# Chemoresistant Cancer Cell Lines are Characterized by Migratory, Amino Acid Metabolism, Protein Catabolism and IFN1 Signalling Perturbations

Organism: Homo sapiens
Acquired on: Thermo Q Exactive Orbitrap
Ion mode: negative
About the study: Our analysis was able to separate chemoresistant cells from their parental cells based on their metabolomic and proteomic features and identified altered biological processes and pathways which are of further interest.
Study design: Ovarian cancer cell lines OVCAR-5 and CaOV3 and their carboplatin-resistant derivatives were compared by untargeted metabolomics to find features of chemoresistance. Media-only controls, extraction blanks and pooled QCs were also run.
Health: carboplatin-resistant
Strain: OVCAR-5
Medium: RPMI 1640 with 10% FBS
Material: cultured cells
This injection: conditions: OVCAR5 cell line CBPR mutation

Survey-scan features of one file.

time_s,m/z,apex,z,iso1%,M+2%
898,499.8103,7.2e5,-,-,-
898,233.9964,5.3e5,-,-,-
898,320.9349,5.1e5,-,-,-
898,150.0227,5.1e5,-,-,-
898,308.0986,4.2e5,-,-,-
898,509.9544,4.1e5,-,-,-
898,557.7692,4.1e5,-,-,-
898,381.8739,3.9e5,-,-,-
898,390.9055,3.9e5,-,-,-
898,406.0496,3.8e5,-,-,-
898,376.8963,3.5e5,-,-,-
898,229.0439,3.5e5,-,-,-
899,263.9598,2.6e6,-,-,-
899,112.9854,2.6e6,-,-,-
899,319.9211,1.6e6,-,-,-
899,237.1260,1.5e6,-,-,-
899,265.9786,1.3e6,-,-,-
899,146.0337,1.1e6,-,-,-
899,146.0360,9.0e5,-,-,-
899,331.9506,8.5e5,-,-,-
899,383.8929,7.6e5,-,-,-
899,650.8356,6.6e5,-,-,-
899,325.9340,6.5e5,-,-,-
899,519.7734,6.4e5,-,-,-
899,147.0428,6.0e5,-,-,-
899,635.6907,5.2e5,-,-,-
899,708.7946,5.0e5,-,-,-
899,419.0006,4.7e5,-,-,-
899,207.0360,4.6e5,-,-,-
899,559.7666,4.4e5,-,-,-
899,152.0723,4.2e5,-,-,-
899,497.8130,3.8e5,-,-,-
899,652.8319,3.8e5,-,-,-
899,594.8736,3.7e5,-,-,-
899,766.7504,2.7e5,-,-,-
900,146.0511,2.6e6,-,-,-
900,273.9917,1.5e6,-,-,-
900,534.9173,8.8e5,-,-,-
900,156.8775,8.7e5,-,-,-
900,287.9389,7.4e5,-,-,-
900,449.8658,6.9e5,-,-,-
900,590.8795,5.7e5,-,-,-
900,447.8677,5.4e5,-,-,-
900,439.8544,4.7e5,-,-,-
900,579.7292,4.0e5,-,-,-
900,168.0200,3.8e5,-,-,-
900,567.7793,3.7e5,-,-,-
900,258.0592,3.4e5,-,-,-
901,129.0555,2.0e6,-,-,-
901,345.8971,1.3e6,-,-,-
901,441.8518,6.2e5,-,-,-
901,575.7355,5.3e5,-,-,-
901,171.0662,4.4e5,-,-,-
902,381.8957,1.0e6,-,-,-
902,389.9086,7.4e5,-,-,-
902,131.0348,6.3e5,-,-,-
902,565.7826,6.0e5,-,-,-
902,443.8484,4.7e5,-,-,-
902,379.9560,4.2e5,-,-,-
902,153.0164,3.5e5,-,-,-
902,623.7410,3.5e5,-,-,-
902,489.8569,3.0e5,-,-,-
902,256.8286,2.7e5,-,-,-
902,437.9147,2.5e5,-,-,-
902,234.7609,2.4e5,-,-,-
903,507.8235,6.8e5,-,-,-
903,313.9845,6.0e5,-,-,-
903,501.8081,5.0e5,-,-,-
903,269.0877,3.2e5,-,-,-
904,214.8363,1.9e6,-,-,-
904,239.1231,5.3e5,-,-,-
904,560.5907,4.0e5,-,-,-
904,157.0503,3.9e5,-,-,-
904,505.8268,3.4e5,-,-,-
904,92.0674,2.5e5,-,-,-
905,171.0062,1.1e6,-,-,-
905,96.9591,6.8e5,-,-,-
905,132.8508,6.8e5,-,-,-
905,92.9169,5.0e5,-,-,-
905,368.7482,3.4e5,-,-,-
905,382.7206,3.2e5,-,-,-
905,606.5980,3.1e5,-,-,-
906,126.9978,1.9e6,-,-,-
906,328.7561,1.5e6,-,-,-
906,96.9625,4.7e5,-,-,-
906,502.6320,4.5e5,-,-,-
906,446.6707,3.3e5,-,-,-
906,132.9254,3.2e5,-,-,-
906,152.8668,2.6e5,-,-,-
906,562.5871,3.3e5,-,-,-
906,436.7173,2.9e5,-,-,-
906,214.8945,2.8e5,-,-,-
906,256.2361,2.7e5,-,-,-
907,324.7620,1.1e6,-,-,-
907,504.6293,4.1e5,-,-,-
907,482.6693,4.0e5,-,-,-
907,430.7261,3.3e5,-,-,-
907,92.9349,3.2e5,-,-,-
907,658.5976,3.2e5,-,-,-
907,542.6239,3.1e5,-,-,-
